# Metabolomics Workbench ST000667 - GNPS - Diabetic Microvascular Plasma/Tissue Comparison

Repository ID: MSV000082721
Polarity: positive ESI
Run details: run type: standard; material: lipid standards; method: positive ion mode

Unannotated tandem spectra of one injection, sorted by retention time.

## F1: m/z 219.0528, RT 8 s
203.1330; 2.9
177.0334; 3.7
176.9969; 5.2
159.0234; 20.2
158.9871; 24.3
116.9797; 4.5
98.9700; 100.0
71.9486; 2.5
56.9635; 2.8
54.9842; 4.6

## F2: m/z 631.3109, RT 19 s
622.7627; 21.3
613.7576; 18.0
605.2433; 27.1
477.2050; 26.0
433.1810; 83.8
389.1573; 34.9
345.1337; 22.0
217.0941; 100.0
173.0701; 57.1
155.0606; 49.9

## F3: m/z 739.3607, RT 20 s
739.3615; 100.0
721.8432; 7.0
693.3321; 9.1
649.3046; 22.1
605.2804; 8.7
433.2066; 31.8
389.1806; 13.7
217.1068; 26.1
173.0801; 14.3
155.0699; 12.4

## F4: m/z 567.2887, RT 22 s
567.2877; 100.0
558.7759; 13.3
549.7673; 15.0
477.2329; 9.8
433.2074; 23.6
389.1819; 14.3
261.1338; 7.6
217.1063; 34.3
173.0798; 22.4
155.0706; 17.8

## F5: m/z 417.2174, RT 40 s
417.2163; 100.0
400.2709; 3.2
313.2790; 6.2
294.9443; 3.7
135.0789; 4.7
133.0602; 5.0
121.0895; 10.8
120.0895; 40.6
119.0852; 67.9
98.9834; 3.2

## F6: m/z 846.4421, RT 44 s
846.4400; 26.2
432.2363; 47.7
415.2096; 100.0
295.1169; 2.0
281.1378; 5.7
135.0815; 2.1
119.0860; 9.0

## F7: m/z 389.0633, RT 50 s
389.0673; 6.2
371.0520; 18.0
195.0364; 100.0
152.9891; 2.3
134.9783; 5.4
116.9686; 28.2

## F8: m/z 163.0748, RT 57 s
163.0768; 69.3
105.0348; 100.0
77.0403; 51.3
53.0434; 5.7
51.0324; 2.2
51.0266; 5.8
50.0172; 2.7

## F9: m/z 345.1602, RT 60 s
328.2055; 15.5
328.0807; 100.0
328.0150; 9.7
225.0151; 20.0
216.0259; 14.9
165.0856; 16.4
164.0762; 17.7
163.0716; 8.9
107.0389; 9.9
59.0617; 12.9

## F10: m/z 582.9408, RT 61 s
582.9336; 100.0
522.8936; 3.2
400.8802; 8.3
398.9042; 8.3
389.0626; 8.9
372.8605; 5.4
371.0550; 16.2
195.0376; 15.8
116.9670; 3.0
59.0632; 88.0

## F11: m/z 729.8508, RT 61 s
729.8539; 13.9
712.8247; 100.0
602.8513; 2.0
394.9117; 12.2
392.9161; 9.0
284.9442; 4.8
282.9467; 10.0
172.9764; 12.8

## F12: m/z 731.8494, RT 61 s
731.8508; 15.8
714.8242; 100.0
604.8559; 2.1
396.9091; 6.1
394.9132; 11.9
392.9126; 3.5
284.9429; 7.4
282.9474; 6.8
174.9728; 3.3
172.9762; 10.6

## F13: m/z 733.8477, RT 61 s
733.8470; 19.6
716.8210; 100.0
398.9097; 2.9
396.9102; 9.0
394.9118; 7.4
286.9392; 3.0
284.9421; 7.8
282.9448; 4.3
174.9730; 5.0
172.9759; 10.2

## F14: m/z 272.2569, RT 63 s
272.2575; 100.0
255.2337; 1.4
255.1960; 1.4
254.2444; 12.3
237.2206; 0.9
135.1224; 1.0
100.0772; 18.9
98.9742; 1.2
57.0720; 1.1
56.0529; 1.4

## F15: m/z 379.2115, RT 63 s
319.1494; 11.9
276.9801; 11.1
275.0095; 28.8
258.9693; 16.1
258.9474; 29.0
256.9617; 34.3
232.9623; 21.4
214.9537; 100.0
196.9438; 16.9
149.0249; 31.0

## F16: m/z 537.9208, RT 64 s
537.9158; 8.3
520.8913; 100.0
410.9196; 2.0
318.9218; 23.9
208.9531; 10.4
202.9805; 2.5
167.0036; 2.0
98.9864; 4.8
93.0117; 2.8

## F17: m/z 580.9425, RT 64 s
580.9411; 100.0
521.2610; 2.5
521.2339; 4.2
521.1944; 6.8
497.2121; 8.3
479.2230; 11.3
461.1858; 17.5
414.9262; 9.0
59.0625; 84.5

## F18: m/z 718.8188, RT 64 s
608.8629; 8.0
606.8766; 18.0
434.8524; 6.7
396.9083; 16.3
286.9412; 17.7
284.9402; 7.6
195.0350; 100.0
174.9709; 9.8
172.9757; 10.1
59.0599; 6.6

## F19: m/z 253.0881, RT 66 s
253.0900; 14.3
195.0361; 100.0
152.9898; 4.2
134.9786; 6.0
116.9685; 58.6
114.9510; 3.2
59.0625; 35.4

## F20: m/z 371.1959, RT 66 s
371.1950; 42.4
353.0223; 2.4
195.0377; 4.3
116.9681; 2.9
59.0628; 100.0

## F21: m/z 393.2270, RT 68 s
374.8865; 15.1
333.0696; 19.0
332.9923; 19.0
310.9635; 18.3
272.9420; 21.5
271.9424; 41.5
216.9546; 23.0
195.0323; 18.2
167.0324; 16.8
149.0241; 100.0

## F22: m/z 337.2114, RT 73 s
320.1821; 11.2
295.0240; 10.0
279.0965; 32.0
276.9766; 4.2
274.9719; 8.0
256.9640; 18.2
216.9478; 34.1
201.0473; 9.5
98.9769; 5.4
59.0627; 100.0

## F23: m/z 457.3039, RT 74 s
457.3010; 100.0
440.2692; 15.1
439.1610; 7.1
399.2442; 6.8
396.9912; 20.2
338.9655; 6.2
294.9610; 10.9
256.9641; 16.9
180.9813; 10.8
59.0621; 26.0

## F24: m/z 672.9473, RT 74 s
672.9443; 100.0
548.9012; 13.5
492.9023; 7.7
426.8432; 2.4
59.0619; 42.0

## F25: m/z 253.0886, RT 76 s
253.0890; 14.6
236.1656; 2.1
195.0354; 100.0
152.9910; 2.5
134.9771; 7.9
116.9680; 84.8
114.9522; 2.0
88.9383; 2.9
59.0629; 53.0

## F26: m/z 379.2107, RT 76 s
318.9810; 13.6
277.9754; 15.3
258.9789; 22.1
258.9532; 18.4
256.9554; 14.7
232.9637; 25.6
214.9533; 100.0
172.9416; 14.0
154.9351; 19.9
149.0241; 31.7

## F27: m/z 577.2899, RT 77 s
577.2906; 100.0
517.2835; 9.6
473.0084; 9.2
472.9755; 18.4
470.9342; 13.8
410.8981; 8.6
374.9347; 43.1
298.9486; 16.5
195.0315; 25.1
59.0630; 19.3

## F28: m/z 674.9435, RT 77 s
674.9427; 100.0
434.8122; 3.0
59.0628; 27.9

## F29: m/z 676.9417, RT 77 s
676.9479; 100.0
493.9052; 2.1
492.9052; 6.2
468.9104; 8.1
468.8615; 4.0
59.0623; 34.6

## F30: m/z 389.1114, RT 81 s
371.0568; 24.0
299.0629; 7.5
297.0818; 15.8
281.0511; 20.3
223.0621; 30.7
207.0313; 33.3
195.0352; 100.0
149.0443; 9.2
134.9779; 6.5
116.9672; 36.3

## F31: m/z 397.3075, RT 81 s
397.3125; 77.6
380.2278; 12.5
317.0218; 17.1
274.9706; 34.5
256.9643; 100.0
234.9583; 15.9
216.9477; 39.0
150.0240; 19.6
149.0246; 42.5
59.0655; 29.1

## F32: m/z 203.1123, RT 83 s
203.1118; 14.2
161.9686; 12.7
161.0951; 18.9
161.0676; 56.3
161.0317; 18.9
143.0562; 72.0
143.0224; 20.8
119.0202; 27.1
101.0093; 100.0
82.9983; 63.8

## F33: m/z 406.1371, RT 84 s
389.1110; 36.8
355.0689; 11.3
299.0618; 11.2
297.0806; 47.1
281.0499; 76.5
225.0428; 25.9
223.0632; 100.0
207.0314; 59.2
167.0556; 10.5
149.0439; 24.7

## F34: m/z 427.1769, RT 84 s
427.1817; 91.1
385.0224; 9.1
367.1054; 8.9
322.9702; 8.3
258.9782; 7.5
246.9832; 7.3
195.0421; 8.1
192.9731; 4.8
130.9325; 4.0
59.0629; 100.0

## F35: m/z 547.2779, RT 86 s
547.2800; 100.0
530.3777; 10.9
530.2607; 1.6
487.0338; 2.9
445.0253; 1.4
427.0108; 2.8
404.2404; 1.8
292.2324; 2.1
133.0871; 1.6
59.0629; 18.9

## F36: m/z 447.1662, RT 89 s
389.0646; 13.6
340.9845; 23.0
327.1854; 23.2
298.9770; 14.4
282.9802; 11.6
280.9630; 34.2
267.1660; 12.4
253.0910; 51.2
195.0333; 64.7
59.0633; 100.0

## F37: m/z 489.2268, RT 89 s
489.2258; 100.0
472.3192; 10.7
392.3456; 17.3
322.9491; 8.8
297.0221; 9.2
278.9062; 15.4
249.1098; 11.4
195.0352; 15.0
105.0699; 37.9
59.0638; 14.6

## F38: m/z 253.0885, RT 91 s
253.0892; 13.9
195.0353; 100.0
152.9905; 3.7
134.9800; 4.4
116.9680; 67.0
88.9361; 2.2
59.0633; 38.7

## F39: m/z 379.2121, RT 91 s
318.9688; 17.3
276.9863; 12.0
275.0104; 10.4
258.9666; 13.9
256.9630; 26.8
232.9612; 16.8
214.9534; 100.0
198.9618; 9.1
196.9421; 15.9
172.9427; 12.5

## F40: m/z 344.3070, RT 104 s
344.3075; 100.0
327.1961; 1.8
327.0791; 52.1
268.3003; 16.3
251.0472; 2.5
233.0347; 2.4
228.0912; 1.9
215.0271; 2.3
152.0628; 2.4
58.0671; 4.3

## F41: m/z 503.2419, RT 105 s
503.2397; 100.0
406.3452; 6.0
339.0143; 5.5
338.9897; 5.5
338.9344; 5.5
252.9212; 4.7
195.0347; 5.9
133.0646; 10.8
119.0871; 26.1
105.0719; 24.3

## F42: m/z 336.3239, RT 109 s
336.3224; 100.0
319.2992; 70.5
301.2919; 5.7
237.0792; 5.1
216.9469; 11.0
215.9542; 5.8
195.0387; 8.3
151.0973; 9.7
95.0853; 6.4
59.0628; 84.9

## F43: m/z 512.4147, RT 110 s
495.3926; 7.8
494.3509; 11.1
327.2012; 9.1
186.0777; 31.8
185.0762; 43.0
184.0726; 100.0
133.0851; 3.2
125.0001; 3.7
86.0968; 2.7

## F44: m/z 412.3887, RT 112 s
412.3904; 100.0
395.2854; 10.9
395.2331; 9.1
352.0444; 15.1
293.0069; 16.7
292.0140; 8.3
232.9859; 13.2
217.0215; 8.5
151.0282; 6.0
59.0626; 69.7

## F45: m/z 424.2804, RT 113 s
424.2820; 35.5
407.3376; 34.1
407.2558; 100.0
253.2535; 10.3
239.1487; 24.9
155.0097; 36.8
149.0239; 4.4
133.0861; 6.6
98.9844; 3.5
89.0606; 6.1

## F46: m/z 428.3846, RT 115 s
428.3825; 100.0
411.3046; 3.6
411.2588; 4.2
355.2068; 2.5
327.0766; 5.8
309.2773; 7.4
307.9966; 2.7
307.9806; 4.8
271.1497; 5.8
59.0629; 61.2

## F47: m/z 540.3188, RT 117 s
540.3193; 100.0
532.3193; 15.3
523.4238; 16.1
505.0836; 11.8
492.2761; 5.6
489.2207; 6.3
327.2014; 34.3
262.0878; 8.2
133.0849; 11.2
104.1083; 16.9

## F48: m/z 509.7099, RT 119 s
492.3435; 76.1
492.2903; 11.1
435.2295; 3.8
433.2620; 4.7
389.9306; 7.8
327.2865; 8.6
184.0734; 100.0
125.0022; 2.0
104.1077; 17.3
86.0983; 5.7

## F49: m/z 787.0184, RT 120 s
787.0097; 22.2
707.2911; 2.0
532.3362; 100.0
510.3617; 2.0
473.2600; 21.8
104.1073; 2.4

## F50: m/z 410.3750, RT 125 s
410.3729; 100.0
393.3290; 1.9
393.2282; 14.0
279.1617; 2.4
261.1460; 4.2
167.0317; 4.0
149.0230; 34.5
115.0770; 1.8
113.1334; 1.4
59.0629; 45.5

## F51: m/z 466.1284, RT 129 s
431.0670; 51.4
415.0371; 74.5
374.0988; 52.7
358.0667; 54.3
284.0483; 100.0
283.0492; 78.5
282.0514; 53.4
255.2308; 78.6
225.0616; 61.2
224.0649; 57.7

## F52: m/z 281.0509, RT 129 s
281.0503; 100.0
266.9996; 12.7
265.0192; 35.1
248.9871; 30.1
225.0419; 3.4
207.0289; 4.9
205.0186; 6.2
191.0040; 4.3
98.9754; 3.3
73.0494; 3.7

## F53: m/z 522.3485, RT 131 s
522.3491; 16.1
487.1289; 11.6
341.0228; 3.5
328.3204; 100.0
310.3113; 2.7
60.0676; 2.4
59.0632; 26.0

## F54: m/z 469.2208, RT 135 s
469.2277; 100.0
452.3637; 6.3
383.0091; 4.6
366.9325; 4.5
365.0179; 7.5
284.1798; 10.6
283.1742; 19.2
281.0502; 5.9
133.0995; 5.4
59.0621; 55.3

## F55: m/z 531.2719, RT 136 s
531.2748; 100.0
514.2388; 5.8
450.9945; 4.1
408.9295; 12.9
397.1855; 5.1
390.9663; 23.2
307.1167; 6.7
133.0652; 10.4
119.0854; 42.7
59.0670; 4.3

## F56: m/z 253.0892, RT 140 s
253.0894; 11.2
195.0364; 100.0
152.9883; 3.1
134.9783; 5.7
116.9681; 58.3
114.9533; 2.5
59.0623; 41.4

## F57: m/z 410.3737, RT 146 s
410.3756; 47.8
393.3319; 4.3
393.2261; 44.4
375.2901; 5.7
279.1595; 10.1
261.1490; 6.7
167.0348; 9.6
149.0227; 100.0
113.1309; 4.9
59.0625; 21.5

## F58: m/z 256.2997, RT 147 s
256.2993; 100.0
239.1452; 7.0
239.1288; 3.4
195.9567; 1.6
163.0746; 10.5
154.9788; 2.3
113.9502; 3.0
105.0322; 4.5
71.0894; 1.7
57.0743; 1.9

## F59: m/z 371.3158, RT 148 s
355.0614; 26.6
354.2118; 29.9
329.0041; 70.4
310.9841; 37.4
293.0059; 66.5
268.2658; 33.9
232.9841; 43.1
195.0355; 67.6
116.9680; 31.9
59.0640; 100.0

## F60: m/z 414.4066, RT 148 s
414.4012; 57.4
397.3036; 47.3
376.3197; 30.7
354.0330; 66.9
294.0034; 100.0
293.0038; 55.8
233.9836; 30.2
232.9820; 69.4
59.0752; 35.0
59.0631; 69.1

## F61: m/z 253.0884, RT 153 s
253.0892; 13.4
195.0356; 100.0
152.9882; 3.1
134.9789; 5.6
116.9680; 66.4
88.9381; 2.6
59.0625; 39.9

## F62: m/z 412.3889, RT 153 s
412.3865; 100.0
395.2637; 6.5
376.3006; 7.3
352.3200; 8.2
328.0753; 8.0
292.9987; 8.3
274.9340; 10.1
232.9820; 9.3
218.0207; 10.7
59.0624; 48.6

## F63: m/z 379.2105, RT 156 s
319.0049; 27.9
318.9856; 20.5
275.0153; 18.8
258.9444; 24.8
257.0009; 25.3
256.9684; 35.3
217.0149; 17.5
214.9527; 100.0
172.9396; 20.3
149.0237; 31.4

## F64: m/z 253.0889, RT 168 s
253.0893; 11.7
195.0358; 100.0
152.9882; 2.7
134.9778; 5.6
116.9683; 64.9
114.9525; 2.2
88.9373; 2.4
59.0627; 38.1

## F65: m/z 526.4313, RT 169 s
526.4311; 100.0
509.4056; 7.3
415.0316; 2.4
359.9933; 3.4
327.2007; 39.8
326.9725; 3.8
283.1688; 2.9
177.1112; 5.6
133.0855; 12.3
89.0611; 7.0

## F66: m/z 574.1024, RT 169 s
574.1035; 18.3
557.0798; 9.0
539.0649; 20.1
481.0145; 8.6
479.0291; 64.3
462.9998; 100.0
418.9926; 6.6
402.9641; 11.3
400.9846; 48.6
384.9548; 36.3

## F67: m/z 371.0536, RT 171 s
371.0493; 100.0
329.0126; 25.0
311.0132; 16.4
293.0041; 24.0
259.1925; 16.1
232.9844; 21.4
195.0343; 74.3
129.0548; 53.3
116.9669; 35.8
59.0625; 71.3

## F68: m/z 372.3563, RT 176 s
372.3522; 60.9
355.2780; 25.1
355.2113; 43.6
355.1896; 10.9
355.1287; 11.7
355.1083; 100.0
327.2011; 24.1
195.0390; 9.5
129.0523; 6.7
59.0626; 87.7

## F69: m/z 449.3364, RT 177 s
449.3347; 100.0
404.9724; 8.3
388.9420; 8.1
328.9514; 7.5
300.9760; 7.2
242.9500; 6.4
240.9588; 6.4
222.9342; 7.7
195.0335; 11.5
59.0628; 76.5

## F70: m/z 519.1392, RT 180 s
503.1065; 52.9
415.0360; 45.0
398.9059; 8.5
341.0155; 19.5
326.9651; 22.0
299.0631; 20.9
281.0504; 100.0
265.0189; 10.8
221.0866; 11.9
147.0642; 20.0

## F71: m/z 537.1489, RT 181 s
519.1302; 3.9
429.0971; 4.4
371.1002; 100.0
355.0695; 83.6
299.0601; 4.4
297.0799; 5.7
281.0518; 23.6
267.0001; 20.2
223.0633; 24.6
73.0486; 4.1

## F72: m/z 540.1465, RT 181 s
523.0937; 42.9
505.0885; 100.0
489.0549; 69.7
415.0327; 44.3
400.9835; 97.1
374.0989; 23.2
358.0677; 37.4
283.0421; 25.2
281.0479; 25.1
223.0653; 24.6

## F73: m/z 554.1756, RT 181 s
554.1757; 20.5
537.1490; 13.8
519.1384; 9.1
371.1010; 86.7
355.0701; 100.0
297.0832; 12.1
281.0515; 35.9
266.9996; 26.2
223.0638; 52.6
207.0326; 12.9

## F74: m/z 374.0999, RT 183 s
358.0693; 100.0
356.0798; 7.2
286.0204; 8.6
279.0343; 4.3
270.9742; 4.2
269.9966; 38.4
268.9963; 35.1
268.0000; 4.2
225.0632; 5.7
73.0493; 12.9

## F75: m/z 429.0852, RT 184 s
429.0881; 100.0
359.0287; 16.5
341.0173; 88.1
324.9825; 15.3
322.8873; 8.2
306.9338; 9.1
195.0340; 6.4
149.0445; 6.9
147.0640; 7.9
59.0620; 7.5

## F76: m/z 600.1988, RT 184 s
600.2002; 100.0
565.0881; 3.8
563.0720; 2.3
477.9569; 2.8
414.9246; 2.6
393.9330; 2.5
371.1007; 1.8
357.0645; 2.4
60.0647; 4.4
59.0630; 20.5

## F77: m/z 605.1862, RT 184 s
605.1886; 100.0
560.9474; 5.7
545.2138; 2.8
500.9402; 2.0
438.8926; 6.3
411.0512; 3.7
356.0748; 2.3
248.9033; 2.4
217.0205; 2.8
69.0462; 49.2

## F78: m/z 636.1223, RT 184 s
636.1211; 32.4
601.0800; 19.6
576.0919; 16.5
541.0466; 71.4
525.0138; 100.0
463.0011; 49.5
446.9684; 34.6
402.9670; 8.5
384.9538; 21.8
100.1127; 11.8

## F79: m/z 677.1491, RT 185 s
677.1437; 100.0
564.0979; 6.8
564.0616; 12.0
510.8806; 6.5
490.8347; 3.2
476.0069; 4.2
468.8310; 3.1
417.0273; 4.4
135.0625; 3.4
59.0628; 61.7

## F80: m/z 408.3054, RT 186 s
408.3081; 39.4
406.2791; 14.1
391.3375; 16.4
391.2872; 43.3
266.1768; 15.7
250.1765; 64.8
221.1737; 21.6
195.1221; 16.7
167.0358; 14.6
149.0227; 100.0

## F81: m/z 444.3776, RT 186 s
444.3784; 100.0
427.3144; 7.0
427.2896; 2.0
399.2447; 2.1
383.9643; 1.2
315.1839; 2.5
217.9630; 1.2
175.9146; 2.4
156.9611; 1.2
59.0627; 55.5

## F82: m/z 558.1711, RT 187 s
558.1727; 48.2
541.1517; 20.0
375.0966; 100.0
374.1001; 48.1
373.0976; 95.6
359.0657; 62.8
358.0688; 31.9
357.0683; 57.0
283.0496; 18.9
225.0609; 28.5

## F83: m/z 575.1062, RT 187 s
575.1044; 100.0
540.0666; 12.4
480.0375; 13.9
470.9455; 4.1
463.9987; 19.3
454.8440; 4.0
418.9942; 3.0
403.9667; 3.2
401.9829; 8.1
385.9534; 5.4

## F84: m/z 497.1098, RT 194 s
497.1063; 28.1
441.2173; 35.3
436.9718; 25.1
403.0327; 28.9
390.9935; 23.7
372.9107; 24.3
284.1803; 33.4
283.1785; 100.0
239.1470; 29.7
195.0374; 40.2

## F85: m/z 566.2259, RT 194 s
566.2228; 79.2
389.1108; 41.8
372.0573; 83.0
371.0995; 65.7
371.0526; 48.4
355.0683; 53.0
299.0596; 47.4
297.0822; 48.3
281.0512; 100.0
161.0953; 73.3

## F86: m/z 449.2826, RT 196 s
449.2820; 47.3
389.2670; 22.7
375.2437; 6.1
367.2817; 100.0
356.0710; 5.1
315.2275; 9.0
196.0348; 2.5
195.0312; 3.8
104.9899; 9.6
59.0638; 11.0

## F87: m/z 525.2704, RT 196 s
525.2702; 27.7
490.0527; 3.5
465.2484; 100.0
451.2265; 2.6
405.2299; 2.5
391.2143; 18.5
367.2832; 8.5
213.0020; 5.6

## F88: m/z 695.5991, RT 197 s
695.5977; 27.2
580.5341; 12.6
351.3074; 100.0
350.3174; 2.5

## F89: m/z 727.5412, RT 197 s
727.5338; 100.0
667.5197; 44.6
653.5009; 39.3
635.4968; 31.3
443.2643; 13.9
401.2543; 19.5
383.2486; 22.3
309.2097; 26.3
253.0887; 35.6
195.0367; 14.5

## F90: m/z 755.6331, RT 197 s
755.6263; 55.4
695.5059; 2.6
411.2535; 2.1
411.0463; 100.0
217.0176; 57.8
59.0631; 3.7

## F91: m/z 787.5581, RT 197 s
787.5540; 97.8
727.5383; 39.7
653.4960; 8.9
635.5164; 2.6
635.4863; 9.8
443.2669; 100.0
401.2570; 7.8
383.2457; 12.4
327.2225; 8.3
309.2096; 19.8

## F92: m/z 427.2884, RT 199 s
427.2917; 100.0
409.2757; 12.6
368.2829; 17.1
367.2832; 9.8
366.9322; 13.5
323.0180; 14.1
293.2327; 11.6
262.9821; 11.8
217.0178; 14.3
175.0443; 41.8

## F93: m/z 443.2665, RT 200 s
443.2688; 92.8
383.2457; 15.4
382.9235; 4.8
357.0130; 4.9
339.0027; 8.2
338.9527; 4.3
328.2961; 3.3
327.2214; 24.8
309.2100; 100.0
256.9989; 5.1

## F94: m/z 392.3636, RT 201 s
392.3643; 26.1
351.3100; 16.7
280.1582; 14.0
271.9404; 44.8
234.2003; 11.9
168.0349; 11.5
167.0370; 14.4
150.0246; 38.6
149.0226; 100.0
59.0622; 77.9

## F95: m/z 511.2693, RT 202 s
511.2718; 100.0
450.9834; 29.7
449.0266; 7.8
448.9793; 11.7
448.9099; 13.7
408.9915; 29.8
390.9742; 80.5
368.9687; 7.1
346.9228; 8.6
59.0632; 45.3

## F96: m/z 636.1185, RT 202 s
636.1151; 40.2
619.0908; 11.0
601.0867; 79.4
541.0496; 72.1
525.0157; 100.0
464.9869; 12.7
462.9979; 42.6
446.9691; 27.2
384.9538; 18.1
197.0774; 16.1

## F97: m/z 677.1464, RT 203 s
677.1442; 100.0
642.1295; 27.5
642.0740; 9.2
617.2552; 12.0
564.0680; 8.6
555.2438; 17.1
554.8065; 11.4
418.0415; 9.9
406.9376; 20.3
59.0623; 56.7

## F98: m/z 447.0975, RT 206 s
429.0877; 39.6
371.0515; 23.2
342.9638; 21.4
341.0182; 18.1
280.9599; 21.5
253.0883; 60.4
223.0645; 39.4
207.0326; 22.0
195.0353; 100.0
116.9660; 16.3

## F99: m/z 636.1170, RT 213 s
636.1169; 72.1
601.0818; 22.9
543.0187; 7.0
541.0455; 68.4
525.0158; 100.0
481.0093; 9.1
464.9805; 15.4
462.9976; 65.9
446.9677; 33.8
384.9502; 19.0

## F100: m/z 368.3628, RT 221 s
368.3643; 25.4
351.2494; 4.0
351.2314; 7.0
333.2763; 4.7
333.2068; 3.8
307.9822; 7.3
149.0229; 3.5
59.0626; 100.0

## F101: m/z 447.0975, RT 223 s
429.0909; 70.1
371.0476; 23.3
341.0115; 46.9
298.9827; 26.7
280.9719; 15.2
280.9066; 26.3
253.0882; 100.0
195.0374; 76.0
147.0631; 15.4
59.0650; 27.0

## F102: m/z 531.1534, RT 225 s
531.1515; 89.1
515.1204; 100.0
496.3955; 17.5
436.0483; 21.5
426.9377; 20.2
390.9825; 38.7
355.0677; 77.5
339.0411; 18.9
320.9517; 18.9
267.0002; 31.6

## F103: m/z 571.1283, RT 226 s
510.8912; 19.8
508.9524; 16.6
508.7853; 25.0
477.0482; 71.5
466.9138; 35.8
448.9355; 27.3
415.0293; 52.6
342.9044; 20.5
326.9681; 100.0
135.0613; 57.9

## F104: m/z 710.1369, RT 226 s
710.1342; 37.2
693.1108; 5.5
675.1067; 6.8
615.0663; 31.0
599.0339; 43.5
555.0233; 6.5
537.0188; 100.0
462.9936; 3.7
197.0769; 8.7
135.0624; 26.7

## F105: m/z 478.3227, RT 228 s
478.3214; 11.6
389.9801; 4.7
371.1036; 3.5
326.9710; 2.2
284.2946; 100.0
281.0536; 9.8
195.0352; 30.4
136.0641; 2.5
135.0630; 6.4
116.9672; 4.7

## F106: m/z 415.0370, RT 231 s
415.0357; 100.0
398.2312; 19.9
344.9737; 14.1
326.9646; 61.2
311.0467; 10.2
294.9352; 10.0
290.9965; 8.6
256.9657; 12.2
250.9942; 8.0
232.9843; 11.6

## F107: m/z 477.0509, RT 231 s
477.0548; 100.0
460.2799; 8.4
417.0001; 10.4
416.9813; 10.2
416.9418; 6.2
388.9936; 4.8
358.9575; 4.8
326.9683; 24.7
195.0360; 5.1
135.0627; 41.3

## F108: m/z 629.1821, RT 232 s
629.1813; 100.0
569.2977; 9.8
446.1170; 13.3
445.1223; 8.8
430.0839; 9.3
372.1013; 26.8
371.1003; 19.0
356.0712; 25.5
355.0705; 20.1
59.0628; 40.0

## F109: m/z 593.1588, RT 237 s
472.9785; 3.8
470.8954; 6.4
415.0356; 6.9
400.9829; 13.3
371.1030; 5.2
355.0702; 100.0
281.0534; 10.8
268.9810; 3.8
266.9964; 16.5
221.0811; 5.9

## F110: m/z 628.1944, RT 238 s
628.1920; 27.1
445.1202; 42.2
429.0893; 30.2
371.1008; 83.2
355.0698; 100.0
341.0186; 29.3
297.0829; 17.3
281.0518; 30.0
266.9999; 23.7
223.0643; 53.1

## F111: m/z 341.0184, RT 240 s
341.0172; 100.0
324.9860; 21.4
281.0540; 2.0
280.9341; 1.5
247.0553; 2.3
229.0488; 2.5
229.0373; 1.6
228.0908; 2.0
158.9885; 1.5
73.0481; 11.9

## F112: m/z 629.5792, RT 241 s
446.1206; 36.7
430.0895; 22.9
372.1022; 84.2
371.1014; 61.4
356.0710; 100.0
355.0699; 70.8
342.0186; 19.6
281.0513; 21.4
224.0644; 19.8
223.0640; 33.3

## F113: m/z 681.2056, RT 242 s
681.1985; 100.0
646.1912; 1.5
558.8914; 6.9
512.8214; 2.6
486.9443; 7.7
450.9835; 5.0
70.0498; 2.0
69.0464; 31.5
59.0620; 4.7

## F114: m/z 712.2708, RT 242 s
712.2611; 82.3
677.1029; 18.9
652.1015; 19.6
617.0690; 26.1
617.0466; 19.2
601.0284; 65.1
539.0105; 100.0
538.0052; 18.2
135.0618; 17.9
100.1130; 26.1

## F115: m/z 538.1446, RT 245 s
538.1440; 25.6
521.1176; 37.1
503.1078; 8.9
299.0621; 32.8
297.0824; 23.2
281.0512; 100.0
225.0432; 12.8
223.0633; 92.7
209.0117; 3.5
207.0320; 27.7

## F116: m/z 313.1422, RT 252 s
313.1420; 24.1
205.0833; 32.6
149.0237; 100.0
121.0291; 7.7
98.9749; 4.0
91.0554; 58.6
59.0674; 3.1

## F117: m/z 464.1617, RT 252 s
464.1613; 17.1
357.0830; 17.4
355.0695; 100.0
297.0843; 10.1
281.0517; 49.3
270.3115; 10.7
267.0022; 21.3
225.0424; 9.0
223.0640; 21.8
207.0294; 10.4

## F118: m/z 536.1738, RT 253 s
519.1364; 45.2
476.3337; 23.6
459.1310; 34.8
373.0784; 29.6
357.0696; 100.0
356.0735; 43.1
355.0700; 82.7
337.2418; 49.7
281.0494; 89.7
147.0831; 89.7
